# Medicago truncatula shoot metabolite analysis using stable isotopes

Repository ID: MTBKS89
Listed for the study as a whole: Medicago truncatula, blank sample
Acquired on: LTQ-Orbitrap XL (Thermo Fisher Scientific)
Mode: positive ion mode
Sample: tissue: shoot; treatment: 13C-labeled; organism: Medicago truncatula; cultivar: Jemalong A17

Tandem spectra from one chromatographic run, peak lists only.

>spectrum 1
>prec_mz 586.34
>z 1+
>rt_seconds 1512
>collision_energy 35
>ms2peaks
Peak: 329.27 / 68
Peak: 330.25 / 86
Peak: 331.27 / 37
Peak: 332.28 / 6
Peak: 426.09 / 7
Peak: 485.34 / 8
Peak: 512.69 / 7
Peak: 529.72 / 14
Peak: 530.42 / 27
Peak: 540.37 / 12
Peak: 541.35 / 100
Peak: 542.37 / 54
Peak: 568.04 / 12
Peak: 568.91 / 23
END

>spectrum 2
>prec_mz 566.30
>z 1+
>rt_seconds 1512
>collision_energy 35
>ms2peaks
Peak: 313.39 / 41
Peak: 314.51 / 19
Peak: 315.25 / 67
Peak: 316.29 / 66
Peak: 317.31 / 26
Peak: 318.33 / 26
Peak: 481.57 / 18
Peak: 505.08 / 21
Peak: 523.40 / 60
Peak: 532.32 / 26
Peak: 534.71 / 26
Peak: 535.40 / 100
Peak: 549.79 / 17
Peak: 550.43 / 100
END

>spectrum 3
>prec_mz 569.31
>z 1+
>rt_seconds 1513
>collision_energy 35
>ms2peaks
Peak: 313.25 / 16
Peak: 314.22 / 16
Peak: 315.26 / 34
Peak: 316.23 / 85
Peak: 317.29 / 100
Peak: 318.18 / 19
Peak: 319.17 / 21
Peak: 323.27 / 15
Peak: 488.51 / 16
Peak: 524.27 / 33
Peak: 525.24 / 17
Peak: 536.39 / 31
Peak: 537.32 / 15
Peak: 551.22 / 30
END

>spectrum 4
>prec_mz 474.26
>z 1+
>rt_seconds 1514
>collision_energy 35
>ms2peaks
Peak: 158.13 / 5
Peak: 160.22 / 6
Peak: 173.22 / 6
Peak: 174.28 / 9
Peak: 175.21 / 8
Peak: 202.20 / 7
Peak: 218.27 / 27
Peak: 219.26 / 74
Peak: 220.26 / 100
Peak: 221.29 / 55
Peak: 222.26 / 11
Peak: 440.27 / 5
Peak: 457.24 / 13
Peak: 458.19 / 10
END

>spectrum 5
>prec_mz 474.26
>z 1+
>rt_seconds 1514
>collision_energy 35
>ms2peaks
Peak: 157.27 / 5
Peak: 158.25 / 6
Peak: 173.32 / 11
Peak: 174.26 / 9
Peak: 175.21 / 6
Peak: 201.30 / 6
Peak: 202.27 / 6
Peak: 218.26 / 46
Peak: 219.23 / 100
Peak: 220.31 / 99
Peak: 221.28 / 33
Peak: 222.35 / 5
Peak: 439.09 / 8
Peak: 457.20 / 11
END

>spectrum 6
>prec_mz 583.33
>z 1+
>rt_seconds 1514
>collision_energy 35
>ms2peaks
Peak: 328.25 / 90
Peak: 329.26 / 100
Peak: 330.25 / 57
Peak: 331.32 / 21
Peak: 332.31 / 5
Peak: 416.64 / 4
Peak: 484.36 / 5
Peak: 485.54 / 10
Peak: 511.80 / 19
Peak: 529.29 / 21
Peak: 540.36 / 81
Peak: 541.45 / 50
Peak: 567.46 / 45
Peak: 568.31 / 14
END

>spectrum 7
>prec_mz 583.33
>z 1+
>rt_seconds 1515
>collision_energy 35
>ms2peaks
Peak: 327.22 / 52
Peak: 328.25 / 91
Peak: 329.25 / 100
Peak: 330.29 / 42
Peak: 331.29 / 15
Peak: 460.72 / 14
Peak: 488.09 / 9
Peak: 510.82 / 20
Peak: 521.24 / 9
Peak: 528.36 / 29
Peak: 539.51 / 77
Peak: 540.45 / 40
Peak: 566.45 / 62
Peak: 567.24 / 13
END

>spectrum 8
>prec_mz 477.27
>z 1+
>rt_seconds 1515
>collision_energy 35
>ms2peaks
Peak: 158.15 / 4
Peak: 159.16 / 6
Peak: 160.19 / 5
Peak: 174.21 / 7
Peak: 175.22 / 11
Peak: 176.31 / 5
Peak: 202.21 / 6
Peak: 203.25 / 7
Peak: 219.38 / 17
Peak: 220.22 / 87
Peak: 221.25 / 100
Peak: 222.33 / 30
Peak: 441.14 / 6
Peak: 459.29 / 15
END

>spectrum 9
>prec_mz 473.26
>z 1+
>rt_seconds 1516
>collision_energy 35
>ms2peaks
Peak: 174.19 / 8
Peak: 200.21 / 7
Peak: 201.23 / 14
Peak: 202.25 / 13
Peak: 217.14 / 18
Peak: 218.20 / 52
Peak: 219.25 / 100
Peak: 220.23 / 81
Peak: 221.27 / 32
Peak: 438.24 / 12
Peak: 439.18 / 13
Peak: 455.49 / 13
Peak: 456.14 / 48
Peak: 457.10 / 47
END

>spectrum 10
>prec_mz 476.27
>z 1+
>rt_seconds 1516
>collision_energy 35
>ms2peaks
Peak: 158.15 / 7
Peak: 159.27 / 6
Peak: 174.16 / 10
Peak: 175.24 / 8
Peak: 201.27 / 7
Peak: 202.28 / 10
Peak: 203.22 / 5
Peak: 218.36 / 11
Peak: 219.26 / 70
Peak: 220.22 / 100
Peak: 221.25 / 63
Peak: 222.23 / 9
Peak: 440.19 / 12
Peak: 457.97 / 39
END

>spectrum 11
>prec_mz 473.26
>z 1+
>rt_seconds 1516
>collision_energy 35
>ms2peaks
Peak: 157.14 / 8
Peak: 158.17 / 8
Peak: 172.15 / 7
Peak: 173.15 / 12
Peak: 174.25 / 8
Peak: 200.21 / 7
Peak: 201.39 / 10
Peak: 217.29 / 34
Peak: 218.27 / 94
Peak: 219.23 / 100
Peak: 220.22 / 64
Peak: 221.33 / 18
Peak: 438.10 / 15
Peak: 456.18 / 40
END

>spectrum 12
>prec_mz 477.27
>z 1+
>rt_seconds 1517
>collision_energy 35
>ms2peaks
Peak: 160.20 / 7
Peak: 174.18 / 8
Peak: 175.21 / 11
Peak: 202.23 / 9
Peak: 203.19 / 11
Peak: 219.17 / 18
Peak: 220.25 / 100
Peak: 221.23 / 97
Peak: 222.22 / 28
Peak: 301.20 / 8
Peak: 440.49 / 8
Peak: 441.29 / 10
Peak: 458.28 / 17
Peak: 459.17 / 45
END

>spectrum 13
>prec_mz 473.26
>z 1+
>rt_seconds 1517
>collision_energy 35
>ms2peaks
Peak: 157.19 / 10
Peak: 158.24 / 9
Peak: 159.16 / 10
Peak: 173.17 / 15
Peak: 200.16 / 15
Peak: 216.31 / 24
Peak: 217.24 / 46
Peak: 218.18 / 100
Peak: 219.26 / 93
Peak: 220.31 / 31
Peak: 428.39 / 16
Peak: 437.12 / 25
Peak: 454.48 / 9
Peak: 455.30 / 65
END

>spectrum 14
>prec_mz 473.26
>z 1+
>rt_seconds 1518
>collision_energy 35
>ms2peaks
Peak: 200.26 / 17
Peak: 201.22 / 24
Peak: 202.23 / 18
Peak: 203.24 / 6
Peak: 217.14 / 9
Peak: 218.24 / 24
Peak: 219.21 / 38
Peak: 220.17 / 31
Peak: 221.17 / 12
Peak: 438.21 / 23
Peak: 439.14 / 20
Peak: 455.21 / 14
Peak: 456.09 / 100
Peak: 457.11 / 80
END

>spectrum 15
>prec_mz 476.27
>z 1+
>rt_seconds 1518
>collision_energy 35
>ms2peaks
Peak: 174.23 / 7
Peak: 175.19 / 5
Peak: 201.16 / 17
Peak: 202.24 / 23
Peak: 203.24 / 13
Peak: 218.53 / 9
Peak: 219.26 / 41
Peak: 220.23 / 68
Peak: 221.25 / 43
Peak: 222.30 / 8
Peak: 422.29 / 5
Peak: 440.12 / 34
Peak: 457.64 / 43
Peak: 458.29 / 100
END

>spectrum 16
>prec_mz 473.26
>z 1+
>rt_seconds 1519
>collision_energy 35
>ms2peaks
Peak: 173.23 / 13
Peak: 201.26 / 22
Peak: 202.24 / 11
Peak: 217.20 / 33
Peak: 218.17 / 100
Peak: 219.16 / 100
Peak: 220.23 / 56
Peak: 221.30 / 30
Peak: 410.97 / 11
Peak: 428.53 / 11
Peak: 437.69 / 16
Peak: 438.33 / 22
Peak: 455.65 / 31
Peak: 456.35 / 97
END

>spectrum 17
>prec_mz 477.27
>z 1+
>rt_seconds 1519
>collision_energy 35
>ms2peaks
Peak: 142.27 / 6
Peak: 175.20 / 5
Peak: 202.18 / 19
Peak: 203.22 / 19
Peak: 204.24 / 7
Peak: 219.32 / 6
Peak: 220.25 / 54
Peak: 221.24 / 62
Peak: 222.23 / 16
Peak: 301.15 / 16
Peak: 440.42 / 7
Peak: 441.17 / 27
Peak: 458.56 / 35
Peak: 459.17 / 100
END

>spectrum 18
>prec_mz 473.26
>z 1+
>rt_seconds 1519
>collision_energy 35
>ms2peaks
Peak: 174.22 / 8
Peak: 200.23 / 8
Peak: 201.21 / 8
Peak: 216.24 / 12
Peak: 217.16 / 28
Peak: 218.26 / 47
Peak: 219.31 / 27
Peak: 220.28 / 11
Peak: 393.57 / 7
Peak: 409.35 / 10
Peak: 427.42 / 12
Peak: 428.35 / 11
Peak: 437.13 / 17
Peak: 455.24 / 100
END

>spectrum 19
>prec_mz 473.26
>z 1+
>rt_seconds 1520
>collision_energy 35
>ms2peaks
Peak: 200.21 / 16
Peak: 201.23 / 25
Peak: 202.19 / 19
Peak: 203.25 / 7
Peak: 217.37 / 6
Peak: 218.29 / 14
Peak: 219.25 / 23
Peak: 220.21 / 16
Peak: 437.36 / 8
Peak: 438.17 / 25
Peak: 439.10 / 26
Peak: 455.59 / 44
Peak: 456.24 / 100
Peak: 457.13 / 85
END

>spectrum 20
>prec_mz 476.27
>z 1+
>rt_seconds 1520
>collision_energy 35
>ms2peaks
Peak: 142.26 / 4
Peak: 201.17 / 9
Peak: 202.22 / 17
Peak: 203.25 / 10
Peak: 218.27 / 4
Peak: 219.28 / 16
Peak: 220.24 / 22
Peak: 221.17 / 16
Peak: 422.16 / 5
Peak: 439.39 / 7
Peak: 440.22 / 25
Peak: 456.60 / 4
Peak: 457.40 / 24
Peak: 458.15 / 100
END

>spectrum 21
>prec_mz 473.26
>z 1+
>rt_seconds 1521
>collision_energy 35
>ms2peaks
Peak: 200.20 / 7
Peak: 201.20 / 14
Peak: 202.25 / 9
Peak: 217.26 / 12
Peak: 218.26 / 20
Peak: 219.19 / 24
Peak: 220.19 / 19
Peak: 280.20 / 4
Peak: 306.38 / 4
Peak: 350.02 / 4
Peak: 420.09 / 6
Peak: 429.29 / 4
Peak: 437.95 / 24
Peak: 456.18 / 100
END

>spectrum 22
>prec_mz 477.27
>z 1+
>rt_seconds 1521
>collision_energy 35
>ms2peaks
Peak: 142.15 / 6
Peak: 202.25 / 20
Peak: 203.21 / 20
Peak: 204.23 / 5
Peak: 219.26 / 6
Peak: 220.18 / 29
Peak: 221.20 / 29
Peak: 222.36 / 9
Peak: 301.23 / 9
Peak: 423.13 / 4
Peak: 440.30 / 9
Peak: 441.09 / 27
Peak: 458.27 / 38
Peak: 459.23 / 100
END

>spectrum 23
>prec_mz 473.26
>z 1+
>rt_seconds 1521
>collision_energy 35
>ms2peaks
Peak: 200.23 / 11
Peak: 201.29 / 8
Peak: 217.26 / 15
Peak: 218.18 / 24
Peak: 219.25 / 13
Peak: 220.14 / 10
Peak: 306.24 / 8
Peak: 409.63 / 6
Peak: 419.10 / 10
Peak: 428.40 / 8
Peak: 437.13 / 29
Peak: 440.83 / 7
Peak: 454.59 / 19
Peak: 455.23 / 100
END

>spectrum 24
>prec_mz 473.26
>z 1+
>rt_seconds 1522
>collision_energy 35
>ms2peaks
Peak: 141.22 / 7
Peak: 200.16 / 18
Peak: 201.22 / 28
Peak: 202.22 / 23
Peak: 203.22 / 7
Peak: 218.16 / 17
Peak: 219.17 / 24
Peak: 220.15 / 19
Peak: 437.57 / 10
Peak: 438.25 / 22
Peak: 439.10 / 26
Peak: 455.54 / 38
Peak: 456.17 / 93
Peak: 457.10 / 100
END

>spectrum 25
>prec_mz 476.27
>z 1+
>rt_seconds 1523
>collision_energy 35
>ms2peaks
Peak: 142.18 / 5
Peak: 201.10 / 11
Peak: 202.18 / 14
Peak: 203.27 / 8
Peak: 204.31 / 2
Peak: 219.08 / 11
Peak: 220.19 / 19
Peak: 221.18 / 14
Peak: 222.20 / 3
Peak: 413.23 / 2
Peak: 422.18 / 5
Peak: 440.06 / 25
Peak: 458.07 / 100
END

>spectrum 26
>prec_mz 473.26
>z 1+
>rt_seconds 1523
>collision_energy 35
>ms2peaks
Peak: 140.37 / 5
Peak: 199.19 / 5
Peak: 200.20 / 9
Peak: 201.14 / 11
Peak: 202.14 / 7
Peak: 217.07 / 6
Peak: 218.23 / 12
Peak: 219.29 / 17
Peak: 220.26 / 6
Peak: 306.37 / 6
Peak: 307.22 / 3
Peak: 429.07 / 5
Peak: 438.14 / 24
Peak: 456.10 / 100
END

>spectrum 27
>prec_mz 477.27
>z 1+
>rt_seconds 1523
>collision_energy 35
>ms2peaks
Peak: 142.08 / 5
Peak: 202.32 / 16
Peak: 203.29 / 19
Peak: 204.32 / 8
Peak: 219.43 / 7
Peak: 220.17 / 23
Peak: 221.21 / 27
Peak: 222.31 / 7
Peak: 301.29 / 7
Peak: 423.13 / 6
Peak: 430.61 / 4
Peak: 441.00 / 28
Peak: 458.63 / 40
Peak: 459.25 / 100
END

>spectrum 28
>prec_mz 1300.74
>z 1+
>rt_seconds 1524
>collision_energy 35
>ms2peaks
Peak: 586.17 / 21
Peak: 608.65 / 58
Peak: 1082.15 / 88
Peak: 1126.61 / 23
Peak: 1166.31 / 50
Peak: 1220.90 / 46
Peak: 1270.10 / 100
Peak: 1271.80 / 24
Peak: 1284.46 / 84
END

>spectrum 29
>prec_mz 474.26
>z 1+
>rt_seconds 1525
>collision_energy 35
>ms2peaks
Peak: 200.17 / 12
Peak: 201.23 / 35
Peak: 202.22 / 35
Peak: 203.19 / 20
Peak: 218.37 / 18
Peak: 219.27 / 54
Peak: 220.21 / 55
Peak: 221.17 / 31
Peak: 307.26 / 12
Peak: 439.14 / 29
Peak: 440.17 / 21
Peak: 456.50 / 41
Peak: 457.16 / 98
Peak: 458.12 / 100
END

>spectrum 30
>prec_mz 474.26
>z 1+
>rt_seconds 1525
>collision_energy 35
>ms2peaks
Peak: 141.14 / 7
Peak: 142.12 / 6
Peak: 201.27 / 22
Peak: 202.17 / 20
Peak: 218.19 / 26
Peak: 219.22 / 47
Peak: 220.21 / 35
Peak: 221.30 / 18
Peak: 306.29 / 21
Peak: 307.30 / 39
Peak: 308.39 / 12
Peak: 439.12 / 23
Peak: 456.41 / 20
Peak: 457.22 / 100
END

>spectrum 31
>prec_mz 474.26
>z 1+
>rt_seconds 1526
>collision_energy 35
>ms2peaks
Peak: 141.07 / 8
Peak: 200.13 / 22
Peak: 201.18 / 16
Peak: 202.20 / 11
Peak: 217.29 / 20
Peak: 218.33 / 48
Peak: 219.25 / 50
Peak: 220.24 / 34
Peak: 305.34 / 26
Peak: 306.32 / 100
Peak: 307.31 / 66
Peak: 308.29 / 10
Peak: 438.07 / 25
Peak: 456.04 / 100
END

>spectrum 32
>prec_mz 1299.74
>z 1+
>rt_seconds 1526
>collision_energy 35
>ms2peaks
Peak: 586.64 / 13
Peak: 617.35 / 100
Peak: 630.44 / 54
Peak: 737.00 / 28
Peak: 957.74 / 43
Peak: 987.53 / 81
Peak: 994.70 / 67
Peak: 1012.70 / 33
Peak: 1135.71 / 35
Peak: 1161.97 / 30
Peak: 1235.93 / 70
Peak: 1267.76 / 69
Peak: 1268.37 / 54
Peak: 1282.72 / 35
END

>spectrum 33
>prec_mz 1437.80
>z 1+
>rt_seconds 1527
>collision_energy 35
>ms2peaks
Peak: 497.22 / 36
Peak: 544.65 / 45
Peak: 696.16 / 43
Peak: 757.16 / 45
Peak: 759.95 / 38
Peak: 997.53 / 41
Peak: 1013.23 / 39
Peak: 1015.17 / 42
Peak: 1134.95 / 58
Peak: 1228.83 / 38
Peak: 1269.42 / 43
Peak: 1301.09 / 51
Peak: 1302.43 / 100
Peak: 1418.55 / 51
END

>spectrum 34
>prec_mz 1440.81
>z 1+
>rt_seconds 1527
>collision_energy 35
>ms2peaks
Peak: 746.31 / 80
Peak: 1001.87 / 100
Peak: 1109.30 / 25
Peak: 1196.83 / 23
END

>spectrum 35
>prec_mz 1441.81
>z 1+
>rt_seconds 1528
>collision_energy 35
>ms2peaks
Peak: 880.59 / 63
Peak: 1019.55 / 21
Peak: 1305.98 / 100
END

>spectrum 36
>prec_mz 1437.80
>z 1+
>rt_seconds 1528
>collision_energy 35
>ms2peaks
Peak: 1067.07 / 100
Peak: 1393.09 / 78
END

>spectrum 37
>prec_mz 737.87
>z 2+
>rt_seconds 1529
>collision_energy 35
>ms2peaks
Peak: 322.48 / 18
Peak: 399.32 / 30
Peak: 466.17 / 28
Peak: 467.10 / 100
Peak: 468.03 / 74
Peak: 468.95 / 16
Peak: 476.03 / 34
Peak: 476.99 / 29
Peak: 572.15 / 27
Peak: 707.54 / 15
Peak: 716.12 / 16
Peak: 721.18 / 17
Peak: 916.47 / 16
Peak: 917.57 / 21
END

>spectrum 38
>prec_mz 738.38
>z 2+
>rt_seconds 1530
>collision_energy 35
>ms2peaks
Peak: 321.90 / 17
Peak: 322.94 / 16
Peak: 398.95 / 21
Peak: 466.18 / 29
Peak: 467.13 / 89
Peak: 468.06 / 100
Peak: 469.00 / 33
Peak: 475.58 / 22
Peak: 476.52 / 44
Peak: 477.56 / 29
Peak: 571.57 / 19
Peak: 572.60 / 17
Peak: 917.54 / 18
Peak: 918.51 / 15
END

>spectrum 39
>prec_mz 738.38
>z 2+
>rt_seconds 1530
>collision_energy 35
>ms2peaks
Peak: 322.37 / 17
Peak: 399.50 / 19
Peak: 465.72 / 30
Peak: 466.67 / 88
Peak: 467.51 / 100
Peak: 468.46 / 31
Peak: 475.53 / 37
Peak: 476.46 / 39
Peak: 477.46 / 15
Peak: 570.99 / 16
Peak: 572.12 / 22
Peak: 715.45 / 16
Peak: 916.72 / 18
Peak: 917.65 / 17
END

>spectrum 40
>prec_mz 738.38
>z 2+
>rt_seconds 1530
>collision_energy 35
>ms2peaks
Peak: 399.44 / 24
Peak: 466.16 / 33
Peak: 467.10 / 100
Peak: 467.81 / 66
Peak: 468.47 / 47
Peak: 475.56 / 30
Peak: 476.50 / 48
Peak: 477.45 / 30
Peak: 571.64 / 23
Peak: 572.50 / 21
Peak: 715.59 / 19
Peak: 721.01 / 18
Peak: 916.54 / 19
Peak: 917.51 / 19
END

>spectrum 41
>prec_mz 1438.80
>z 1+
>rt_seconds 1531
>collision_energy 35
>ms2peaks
Peak: 719.48 / 74
Peak: 1140.13 / 100
Peak: 1281.90 / 81
Peak: 1377.33 / 45
Peak: 1395.39 / 65
END

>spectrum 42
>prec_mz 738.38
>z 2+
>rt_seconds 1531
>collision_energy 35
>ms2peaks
Peak: 398.89 / 30
Peak: 465.69 / 32
Peak: 466.55 / 100
Peak: 467.53 / 98
Peak: 468.30 / 21
Peak: 475.53 / 49
Peak: 476.27 / 30
Peak: 476.96 / 38
Peak: 571.47 / 30
Peak: 706.48 / 17
Peak: 720.28 / 30
Peak: 914.44 / 16
Peak: 915.52 / 23
Peak: 916.52 / 28
END

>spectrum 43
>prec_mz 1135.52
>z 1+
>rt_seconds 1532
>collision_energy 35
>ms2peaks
Peak: 455.36 / 41
Peak: 473.32 / 100
Peak: 501.14 / 43
Peak: 519.10 / 70
Peak: 619.03 / 26
Peak: 631.14 / 31
Peak: 647.20 / 26
Peak: 665.03 / 97
Peak: 676.94 / 19
Peak: 694.85 / 29
Peak: 840.81 / 36
Peak: 988.35 / 24
Peak: 989.12 / 26
Peak: 1116.70 / 20
END

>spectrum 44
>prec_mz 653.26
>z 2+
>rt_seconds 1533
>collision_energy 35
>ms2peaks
Peak: 394.06 / 14
Peak: 448.28 / 4
Peak: 484.34 / 4
Peak: 514.23 / 9
Peak: 587.24 / 14
Peak: 608.38 / 6
Peak: 634.50 / 5
Peak: 635.24 / 8
Peak: 787.20 / 7
Peak: 895.32 / 100
Peak: 991.30 / 4
Peak: 1026.90 / 6
Peak: 1027.52 / 30
Peak: 1173.35 / 4
END

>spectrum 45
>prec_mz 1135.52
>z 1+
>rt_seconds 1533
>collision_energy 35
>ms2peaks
Peak: 718.48 / 19
Peak: 756.54 / 30
Peak: 846.77 / 37
Peak: 847.49 / 47
Peak: 852.69 / 23
Peak: 957.97 / 20
Peak: 958.97 / 28
Peak: 984.63 / 29
Peak: 1013.60 / 32
Peak: 1069.13 / 18
Peak: 1091.12 / 22
Peak: 1092.60 / 40
Peak: 1103.79 / 66
Peak: 1118.80 / 100
END

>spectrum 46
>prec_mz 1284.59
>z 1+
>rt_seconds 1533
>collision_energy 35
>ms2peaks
Peak: 394.42 / 48
Peak: 517.78 / 59
Peak: 520.56 / 52
Peak: 601.60 / 51
Peak: 666.81 / 69
Peak: 757.99 / 51
Peak: 936.42 / 76
Peak: 1107.59 / 100
Peak: 1129.83 / 71
Peak: 1135.27 / 47
Peak: 1216.21 / 49
Peak: 1222.27 / 68
Peak: 1237.71 / 50
Peak: 1266.56 / 82
END

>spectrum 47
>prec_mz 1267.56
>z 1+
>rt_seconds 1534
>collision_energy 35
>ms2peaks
Peak: 471.73 / 43
Peak: 760.98 / 62
Peak: 817.73 / 40
Peak: 907.58 / 60
Peak: 939.05 / 32
Peak: 939.71 / 37
Peak: 991.44 / 40
Peak: 1058.26 / 29
Peak: 1088.48 / 56
Peak: 1098.59 / 22
Peak: 1221.38 / 75
Peak: 1222.28 / 21
Peak: 1246.39 / 100
Peak: 1248.36 / 29
END

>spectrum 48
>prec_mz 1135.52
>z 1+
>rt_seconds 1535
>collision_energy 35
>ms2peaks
Peak: 437.18 / 17
Peak: 472.70 / 20
Peak: 473.41 / 64
Peak: 501.22 / 40
Peak: 519.04 / 71
Peak: 619.18 / 20
Peak: 633.26 / 16
Peak: 665.14 / 100
Peak: 694.77 / 33
Peak: 840.88 / 37
Peak: 971.16 / 17
Peak: 988.85 / 50
Peak: 1002.57 / 19
Peak: 1115.12 / 16
END

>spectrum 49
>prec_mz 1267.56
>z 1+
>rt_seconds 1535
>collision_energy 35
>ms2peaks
Peak: 437.25 / 16
Peak: 710.35 / 15
Peak: 856.53 / 20
Peak: 865.66 / 17
Peak: 890.22 / 16
Peak: 1073.31 / 29
Peak: 1085.68 / 18
Peak: 1099.41 / 16
Peak: 1112.45 / 18
Peak: 1208.70 / 36
Peak: 1221.62 / 31
Peak: 1222.49 / 24
Peak: 1240.95 / 40
Peak: 1245.32 / 100
END

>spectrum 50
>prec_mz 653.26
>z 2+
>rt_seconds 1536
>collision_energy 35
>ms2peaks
Peak: 279.11 / 4
Peak: 394.11 / 10
Peak: 448.42 / 5
Peak: 466.13 / 4
Peak: 484.27 / 4
Peak: 514.35 / 4
Peak: 572.30 / 6
Peak: 587.20 / 15
Peak: 608.39 / 5
Peak: 634.56 / 5
Peak: 635.37 / 10
Peak: 787.21 / 9
Peak: 895.31 / 100
Peak: 1027.44 / 31
END

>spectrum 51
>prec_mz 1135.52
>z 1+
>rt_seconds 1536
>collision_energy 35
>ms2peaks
Peak: 660.79 / 30
Peak: 665.68 / 32
Peak: 679.22 / 22
Peak: 717.20 / 33
Peak: 790.45 / 42
Peak: 847.54 / 28
Peak: 850.78 / 31
Peak: 875.52 / 29
Peak: 933.45 / 50
Peak: 957.12 / 71
Peak: 960.23 / 35
Peak: 991.72 / 100
Peak: 1090.55 / 31
Peak: 1118.23 / 99
END

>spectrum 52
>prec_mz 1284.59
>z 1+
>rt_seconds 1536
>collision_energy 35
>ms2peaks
Peak: 455.55 / 35
Peak: 501.26 / 37
Peak: 573.33 / 35
Peak: 601.31 / 85
Peak: 602.35 / 51
Peak: 603.20 / 49
Peak: 665.67 / 39
Peak: 782.89 / 36
Peak: 1105.62 / 43
Peak: 1123.49 / 49
Peak: 1215.37 / 39
Peak: 1221.57 / 37
Peak: 1238.80 / 46
Peak: 1266.46 / 100
END

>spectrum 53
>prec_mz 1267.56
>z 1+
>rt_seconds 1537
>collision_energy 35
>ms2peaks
Peak: 570.36 / 45
Peak: 665.24 / 70
Peak: 902.79 / 47
Peak: 1054.67 / 60
Peak: 1089.28 / 98
Peak: 1090.24 / 78
Peak: 1092.45 / 56
Peak: 1100.16 / 53
Peak: 1134.55 / 50
Peak: 1222.48 / 67
Peak: 1223.73 / 58
Peak: 1230.54 / 45
Peak: 1247.50 / 100
Peak: 1250.49 / 67
END

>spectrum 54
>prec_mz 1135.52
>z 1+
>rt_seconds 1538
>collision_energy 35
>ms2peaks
Peak: 586.32 / 22
Peak: 679.68 / 25
Peak: 720.51 / 18
Peak: 785.41 / 22
Peak: 812.36 / 18
Peak: 821.08 / 26
Peak: 846.80 / 48
Peak: 884.09 / 31
Peak: 966.41 / 27
Peak: 968.65 / 27
Peak: 1010.77 / 100
Peak: 1092.21 / 17
Peak: 1093.97 / 29
Peak: 1117.23 / 40
END

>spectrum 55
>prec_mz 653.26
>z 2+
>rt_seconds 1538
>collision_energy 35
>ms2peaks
Peak: 377.21 / 4
Peak: 394.18 / 10
Peak: 587.16 / 14
Peak: 590.02 / 4
Peak: 607.49 / 7
Peak: 608.56 / 9
Peak: 609.51 / 4
Peak: 629.86 / 4
Peak: 634.65 / 11
Peak: 635.41 / 21
Peak: 787.20 / 7
Peak: 849.29 / 6
Peak: 895.31 / 100
Peak: 1027.27 / 28
END

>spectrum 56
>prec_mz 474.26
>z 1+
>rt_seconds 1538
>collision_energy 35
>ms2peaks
Peak: 141.08 / 4
Peak: 201.10 / 10
Peak: 202.16 / 19
Peak: 203.26 / 13
Peak: 219.10 / 16
Peak: 220.18 / 27
Peak: 221.17 / 15
Peak: 308.41 / 7
Peak: 395.21 / 4
Peak: 413.30 / 4
Peak: 431.42 / 6
Peak: 440.18 / 34
Peak: 457.56 / 20
Peak: 458.17 / 100
END

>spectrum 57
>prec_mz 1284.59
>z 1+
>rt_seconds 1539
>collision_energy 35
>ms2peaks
Peak: 427.38 / 60
Peak: 455.18 / 42
Peak: 456.03 / 52
Peak: 473.21 / 80
Peak: 474.38 / 47
Peak: 500.62 / 30
Peak: 584.07 / 33
Peak: 632.00 / 34
Peak: 648.40 / 41
Peak: 868.62 / 100
Peak: 870.42 / 46
Peak: 871.71 / 62
Peak: 1107.46 / 79
Peak: 1266.40 / 68
END

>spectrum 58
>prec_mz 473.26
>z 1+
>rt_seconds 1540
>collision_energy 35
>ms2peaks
Peak: 199.24 / 5
Peak: 200.15 / 15
Peak: 201.32 / 26
Peak: 202.23 / 15
Peak: 203.28 / 6
Peak: 218.18 / 10
Peak: 219.16 / 15
Peak: 220.15 / 12
Peak: 427.36 / 5
Peak: 438.15 / 25
Peak: 439.14 / 23
Peak: 455.33 / 25
Peak: 456.14 / 100
Peak: 457.14 / 81
END

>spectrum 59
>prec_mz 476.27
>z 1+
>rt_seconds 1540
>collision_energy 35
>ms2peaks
Peak: 141.08 / 4
Peak: 201.21 / 7
Peak: 202.29 / 12
Peak: 203.25 / 14
Peak: 219.12 / 10
Peak: 220.19 / 14
Peak: 221.13 / 15
Peak: 222.08 / 4
Peak: 431.46 / 5
Peak: 439.66 / 4
Peak: 440.28 / 20
Peak: 443.23 / 3
Peak: 457.52 / 14
Peak: 458.16 / 100
END

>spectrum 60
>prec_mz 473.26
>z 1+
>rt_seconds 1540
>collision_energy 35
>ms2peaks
Peak: 200.20 / 16
Peak: 202.22 / 10
Peak: 218.11 / 10
Peak: 219.14 / 11
Peak: 306.36 / 14
Peak: 393.48 / 13
Peak: 409.44 / 15
Peak: 410.47 / 14
Peak: 427.37 / 15
Peak: 428.37 / 17
Peak: 429.39 / 14
Peak: 438.13 / 31
Peak: 455.53 / 64
Peak: 456.26 / 100
END

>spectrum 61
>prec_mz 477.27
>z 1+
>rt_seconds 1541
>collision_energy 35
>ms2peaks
Peak: 202.15 / 19
Peak: 203.33 / 21
Peak: 204.26 / 9
Peak: 220.17 / 18
Peak: 221.27 / 21
Peak: 222.19 / 13
Peak: 412.51 / 9
Peak: 430.50 / 9
Peak: 431.49 / 6
Peak: 441.02 / 38
Peak: 445.22 / 6
Peak: 458.51 / 39
Peak: 459.17 / 100
Peak: 460.33 / 6
END

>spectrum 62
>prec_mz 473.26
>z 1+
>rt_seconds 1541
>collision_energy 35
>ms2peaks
Peak: 187.13 / 7
Peak: 200.22 / 8
Peak: 201.15 / 10
Peak: 203.25 / 6
Peak: 217.19 / 6
Peak: 218.11 / 6
Peak: 219.14 / 10
Peak: 393.47 / 26
Peak: 409.42 / 19
Peak: 411.38 / 15
Peak: 427.40 / 35
Peak: 428.32 / 10
Peak: 437.13 / 33
Peak: 455.14 / 100
END

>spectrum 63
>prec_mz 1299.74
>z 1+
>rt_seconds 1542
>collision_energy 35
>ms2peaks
Peak: 495.29 / 54
Peak: 496.28 / 70
Peak: 497.31 / 71
Peak: 692.90 / 89
Peak: 694.05 / 68
Peak: 695.05 / 81
Peak: 873.28 / 74
Peak: 874.16 / 70
Peak: 875.05 / 78
Peak: 1011.16 / 48
Peak: 1119.62 / 50
Peak: 1120.58 / 68
Peak: 1121.67 / 100
Peak: 1122.68 / 62
END

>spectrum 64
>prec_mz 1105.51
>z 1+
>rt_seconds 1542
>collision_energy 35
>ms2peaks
Peak: 651.37 / 43
Peak: 749.38 / 57
Peak: 787.73 / 50
Peak: 794.68 / 89
Peak: 876.42 / 46
Peak: 897.36 / 48
Peak: 948.57 / 77
Peak: 985.66 / 73
Peak: 987.96 / 59
Peak: 1009.65 / 59
Peak: 1073.54 / 75
Peak: 1077.71 / 85
Peak: 1078.90 / 100
Peak: 1088.13 / 94
END

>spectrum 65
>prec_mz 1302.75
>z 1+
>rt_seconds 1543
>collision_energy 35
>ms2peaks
Peak: 579.46 / 22
Peak: 580.45 / 41
Peak: 581.46 / 55
Peak: 582.49 / 21
Peak: 583.38 / 22
Peak: 584.30 / 12
Peak: 883.96 / 10
Peak: 1119.47 / 21
Peak: 1120.63 / 100
Peak: 1121.58 / 70
Peak: 1122.56 / 89
Peak: 1123.47 / 30
Peak: 1125.45 / 11
Peak: 1126.56 / 9
END

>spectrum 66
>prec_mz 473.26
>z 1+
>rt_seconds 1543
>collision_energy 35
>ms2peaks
Peak: 200.12 / 12
Peak: 201.17 / 17
Peak: 202.30 / 22
Peak: 203.21 / 12
Peak: 218.21 / 11
Peak: 219.22 / 27
Peak: 220.25 / 40
Peak: 221.13 / 16
Peak: 222.28 / 9
Peak: 429.37 / 10
Peak: 430.31 / 10
Peak: 439.16 / 32
Peak: 456.49 / 37
Peak: 457.22 / 100
END

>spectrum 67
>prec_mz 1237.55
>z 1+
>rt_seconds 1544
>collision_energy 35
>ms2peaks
Peak: 570.41 / 55
Peak: 585.45 / 94
Peak: 853.62 / 30
Peak: 906.72 / 47
Peak: 936.54 / 33
Peak: 1035.88 / 40
Peak: 1053.25 / 32
Peak: 1060.78 / 27
Peak: 1061.76 / 73
Peak: 1070.14 / 26
Peak: 1099.78 / 54
Peak: 1149.71 / 54
Peak: 1174.94 / 18
Peak: 1192.53 / 100
END

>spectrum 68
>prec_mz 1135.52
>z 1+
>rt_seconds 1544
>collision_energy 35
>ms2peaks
Peak: 409.34 / 16
Peak: 455.28 / 20
Peak: 472.73 / 16
Peak: 473.38 / 75
Peak: 501.17 / 50
Peak: 519.15 / 57
Peak: 631.19 / 22
Peak: 633.31 / 20
Peak: 647.40 / 32
Peak: 665.06 / 100
Peak: 676.87 / 30
Peak: 694.95 / 25
Peak: 840.83 / 49
Peak: 988.83 / 31
END

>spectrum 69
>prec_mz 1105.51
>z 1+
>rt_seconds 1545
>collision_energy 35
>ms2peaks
Peak: 349.81 / 49
Peak: 749.47 / 64
Peak: 765.11 / 27
Peak: 766.60 / 32
Peak: 863.84 / 47
Peak: 896.75 / 37
Peak: 939.05 / 32
Peak: 970.88 / 27
Peak: 973.19 / 32
Peak: 1010.40 / 39
Peak: 1037.81 / 29
Peak: 1059.58 / 60
Peak: 1073.34 / 100
Peak: 1078.63 / 62
END

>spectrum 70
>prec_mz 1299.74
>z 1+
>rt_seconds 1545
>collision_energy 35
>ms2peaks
Peak: 562.22 / 11
Peak: 578.42 / 16
Peak: 579.35 / 38
Peak: 580.40 / 28
Peak: 581.26 / 44
Peak: 582.38 / 29
Peak: 742.61 / 11
Peak: 744.49 / 20
Peak: 872.11 / 22
Peak: 1118.59 / 22
Peak: 1119.56 / 44
Peak: 1120.63 / 68
Peak: 1121.61 / 100
Peak: 1213.64 / 19
END

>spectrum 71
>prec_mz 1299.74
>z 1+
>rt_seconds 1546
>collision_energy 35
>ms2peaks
Peak: 578.54 / 18
Peak: 579.37 / 29
Peak: 580.24 / 63
Peak: 581.38 / 26
Peak: 582.41 / 30
Peak: 741.29 / 24
Peak: 1117.43 / 18
Peak: 1118.68 / 76
Peak: 1119.79 / 100
Peak: 1120.82 / 59
Peak: 1121.49 / 48
Peak: 1122.86 / 46
Peak: 1132.56 / 27
Peak: 1267.71 / 23
END

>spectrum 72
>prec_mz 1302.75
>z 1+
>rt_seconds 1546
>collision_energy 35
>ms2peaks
Peak: 578.34 / 15
Peak: 579.31 / 22
Peak: 580.42 / 46
Peak: 581.40 / 75
Peak: 582.32 / 23
Peak: 583.37 / 35
Peak: 584.50 / 15
Peak: 1119.78 / 30
Peak: 1120.65 / 84
Peak: 1121.61 / 99
Peak: 1122.66 / 100
Peak: 1123.71 / 25
Peak: 1283.82 / 13
Peak: 1284.70 / 22
END

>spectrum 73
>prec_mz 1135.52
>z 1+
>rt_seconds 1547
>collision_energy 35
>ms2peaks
Peak: 455.19 / 38
Peak: 473.23 / 100
Peak: 500.80 / 28
Peak: 501.46 / 31
Peak: 519.13 / 67
Peak: 631.04 / 29
Peak: 633.21 / 17
Peak: 664.53 / 25
Peak: 665.16 / 86
Peak: 676.98 / 17
Peak: 694.74 / 29
Peak: 840.80 / 53
Peak: 970.78 / 20
Peak: 988.77 / 58
END

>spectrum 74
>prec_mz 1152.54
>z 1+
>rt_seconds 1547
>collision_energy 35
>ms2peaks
Peak: 470.63 / 34
Peak: 582.95 / 42
Peak: 698.42 / 35
Peak: 864.60 / 32
Peak: 872.34 / 32
Peak: 973.82 / 29
Peak: 976.69 / 35
Peak: 1005.76 / 29
Peak: 1074.38 / 58
Peak: 1116.40 / 87
Peak: 1120.72 / 39
Peak: 1124.96 / 68
Peak: 1133.35 / 100
Peak: 1134.57 / 34
END

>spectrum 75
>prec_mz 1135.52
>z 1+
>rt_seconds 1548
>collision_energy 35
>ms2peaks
Peak: 449.40 / 31
Peak: 586.72 / 29
Peak: 603.60 / 24
Peak: 662.55 / 24
Peak: 709.62 / 39
Peak: 713.52 / 33
Peak: 752.06 / 34
Peak: 816.44 / 37
Peak: 956.65 / 20
Peak: 968.56 / 26
Peak: 998.34 / 22
Peak: 1046.83 / 21
Peak: 1073.64 / 24
Peak: 1082.98 / 100
END

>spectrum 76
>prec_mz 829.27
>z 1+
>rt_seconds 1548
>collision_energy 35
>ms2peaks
Peak: 272.11 / 10
Peak: 282.15 / 27
Peak: 283.16 / 84
Peak: 284.24 / 100
Peak: 285.21 / 65
Peak: 286.21 / 16
Peak: 365.16 / 17
Peak: 366.18 / 46
Peak: 367.25 / 45
Peak: 368.26 / 26
Peak: 463.43 / 17
Peak: 464.27 / 25
Peak: 465.25 / 33
Peak: 466.19 / 19
END

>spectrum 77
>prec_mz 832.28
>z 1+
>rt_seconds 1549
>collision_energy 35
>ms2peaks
Peak: 282.31 / 22
Peak: 283.17 / 63
Peak: 284.16 / 100
Peak: 285.22 / 96
Peak: 286.25 / 34
Peak: 365.08 / 12
Peak: 366.16 / 39
Peak: 367.20 / 50
Peak: 368.22 / 36
Peak: 369.26 / 9
Peak: 464.24 / 15
Peak: 465.22 / 33
Peak: 466.24 / 36
Peak: 467.32 / 15
END

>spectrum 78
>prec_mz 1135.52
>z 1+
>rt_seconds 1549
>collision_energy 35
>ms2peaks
Peak: 455.19 / 29
Peak: 473.25 / 83
Peak: 501.18 / 44
Peak: 518.88 / 58
Peak: 631.16 / 18
Peak: 633.27 / 15
Peak: 647.19 / 27
Peak: 648.59 / 24
Peak: 664.98 / 100
Peak: 676.87 / 23
Peak: 694.70 / 25
Peak: 840.94 / 32
Peak: 988.76 / 40
Peak: 1002.77 / 14
END

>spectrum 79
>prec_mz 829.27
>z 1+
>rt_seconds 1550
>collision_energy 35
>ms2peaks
Peak: 273.18 / 8
Peak: 282.18 / 36
Peak: 283.17 / 76
Peak: 284.16 / 100
Peak: 285.19 / 67
Peak: 286.30 / 17
Peak: 365.24 / 19
Peak: 366.28 / 42
Peak: 367.22 / 45
Peak: 368.15 / 23
Peak: 463.41 / 12
Peak: 464.23 / 25
Peak: 465.21 / 31
Peak: 466.25 / 24
END

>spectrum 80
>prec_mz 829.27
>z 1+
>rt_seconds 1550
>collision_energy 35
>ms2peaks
Peak: 281.21 / 24
Peak: 282.20 / 70
Peak: 283.16 / 100
Peak: 284.20 / 99
Peak: 285.21 / 50
Peak: 364.28 / 19
Peak: 365.18 / 29
Peak: 366.15 / 48
Peak: 367.19 / 47
Peak: 368.19 / 19
Peak: 463.36 / 27
Peak: 464.24 / 37
Peak: 465.18 / 31
Peak: 466.27 / 20
END

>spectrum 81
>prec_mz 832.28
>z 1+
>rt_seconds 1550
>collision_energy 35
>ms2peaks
Peak: 272.24 / 9
Peak: 282.31 / 15
Peak: 283.22 / 48
Peak: 284.22 / 100
Peak: 285.21 / 78
Peak: 286.29 / 27
Peak: 365.25 / 11
Peak: 366.22 / 32
Peak: 367.18 / 40
Peak: 368.15 / 30
Peak: 464.17 / 13
Peak: 465.27 / 27
Peak: 466.23 / 24
Peak: 467.26 / 12
END

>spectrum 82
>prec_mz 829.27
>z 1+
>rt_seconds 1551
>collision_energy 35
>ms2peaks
Peak: 280.35 / 14
Peak: 281.18 / 35
Peak: 282.14 / 82
Peak: 283.15 / 100
Peak: 284.18 / 72
Peak: 285.22 / 34
Peak: 364.25 / 19
Peak: 365.26 / 37
Peak: 366.17 / 41
Peak: 367.11 / 35
Peak: 462.21 / 14
Peak: 463.22 / 29
Peak: 464.22 / 32
Peak: 465.21 / 22
END

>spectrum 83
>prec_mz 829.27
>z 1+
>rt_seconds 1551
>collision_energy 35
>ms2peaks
Peak: 281.08 / 14
Peak: 282.18 / 43
Peak: 283.19 / 82
Peak: 284.24 / 100
Peak: 285.21 / 57
Peak: 286.18 / 20
Peak: 365.16 / 22
Peak: 366.17 / 38
Peak: 367.18 / 39
Peak: 368.19 / 25
Peak: 463.17 / 14
Peak: 464.18 / 29
Peak: 465.26 / 37
Peak: 466.24 / 19
END

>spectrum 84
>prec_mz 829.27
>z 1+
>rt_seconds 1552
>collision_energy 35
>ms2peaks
Peak: 281.27 / 19
Peak: 282.23 / 49
Peak: 283.23 / 100
Peak: 284.17 / 83
Peak: 285.14 / 54
Peak: 286.26 / 11
Peak: 365.21 / 33
Peak: 366.17 / 44
Peak: 367.12 / 35
Peak: 368.17 / 19
Peak: 463.25 / 15
Peak: 464.22 / 33
Peak: 465.23 / 28
Peak: 466.15 / 14
END

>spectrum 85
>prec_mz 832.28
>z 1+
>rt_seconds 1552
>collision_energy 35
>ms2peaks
Peak: 272.17 / 11
Peak: 282.33 / 22
Peak: 283.21 / 51
Peak: 284.17 / 100
Peak: 285.18 / 84
Peak: 286.23 / 28
Peak: 366.17 / 28
Peak: 367.20 / 48
Peak: 368.20 / 31
Peak: 369.27 / 10
Peak: 464.34 / 19
Peak: 465.28 / 22
Peak: 466.26 / 30
Peak: 467.27 / 11
END

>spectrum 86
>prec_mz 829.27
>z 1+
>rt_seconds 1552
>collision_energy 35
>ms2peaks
Peak: 272.09 / 15
Peak: 281.15 / 29
Peak: 282.16 / 77
Peak: 283.12 / 100
Peak: 284.23 / 88
Peak: 285.16 / 45
Peak: 364.23 / 24
Peak: 365.16 / 31
Peak: 366.18 / 40
Peak: 367.17 / 39
Peak: 462.24 / 18
Peak: 463.24 / 27
Peak: 464.21 / 27
Peak: 465.16 / 31
END

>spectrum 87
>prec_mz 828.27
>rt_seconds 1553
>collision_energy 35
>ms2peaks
Peak: 280.32 / 20
Peak: 281.16 / 46
Peak: 282.15 / 95
Peak: 283.19 / 100
Peak: 284.24 / 57
Peak: 285.29 / 24
Peak: 364.27 / 28
Peak: 365.18 / 38
Peak: 366.12 / 39
Peak: 367.24 / 34
Peak: 462.25 / 19
Peak: 463.26 / 30
Peak: 464.21 / 19
Peak: 465.33 / 18
END

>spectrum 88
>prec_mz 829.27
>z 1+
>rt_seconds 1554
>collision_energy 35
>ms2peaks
Peak: 281.29 / 9
Peak: 282.24 / 42
Peak: 283.24 / 84
Peak: 284.26 / 100
Peak: 285.23 / 63
Peak: 286.30 / 18
Peak: 365.19 / 19
Peak: 366.17 / 40
Peak: 367.16 / 44
Peak: 368.18 / 23
Peak: 463.22 / 14
Peak: 464.26 / 27
Peak: 465.26 / 29
Peak: 466.22 / 19
END

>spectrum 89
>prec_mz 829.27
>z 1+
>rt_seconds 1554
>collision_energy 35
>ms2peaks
Peak: 272.15 / 11
Peak: 281.23 / 15
Peak: 282.13 / 47
Peak: 283.22 / 100
Peak: 284.18 / 98
Peak: 285.23 / 43
Peak: 365.21 / 29
Peak: 366.10 / 41
Peak: 367.15 / 43
Peak: 368.20 / 19
Peak: 463.20 / 20
Peak: 464.25 / 30
Peak: 465.17 / 27
Peak: 466.19 / 14
END

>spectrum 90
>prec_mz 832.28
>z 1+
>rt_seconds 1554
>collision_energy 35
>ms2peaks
Peak: 282.18 / 18
Peak: 283.14 / 57
Peak: 284.18 / 100
Peak: 285.20 / 97
Peak: 286.32 / 25
Peak: 365.33 / 12
Peak: 366.31 / 32
Peak: 367.19 / 41
Peak: 368.16 / 33
Peak: 369.30 / 10
Peak: 464.42 / 18
Peak: 465.28 / 28
Peak: 466.21 / 27
Peak: 467.28 / 13
END

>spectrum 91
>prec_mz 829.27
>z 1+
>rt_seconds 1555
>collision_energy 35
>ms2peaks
Peak: 271.23 / 12
Peak: 281.16 / 36
Peak: 282.22 / 78
Peak: 283.17 / 100
Peak: 284.19 / 84
Peak: 285.18 / 39
Peak: 364.07 / 17
Peak: 365.15 / 40
Peak: 366.09 / 46
Peak: 367.17 / 37
Peak: 368.31 / 17
Peak: 463.34 / 27
Peak: 464.29 / 34
Peak: 465.24 / 27
END
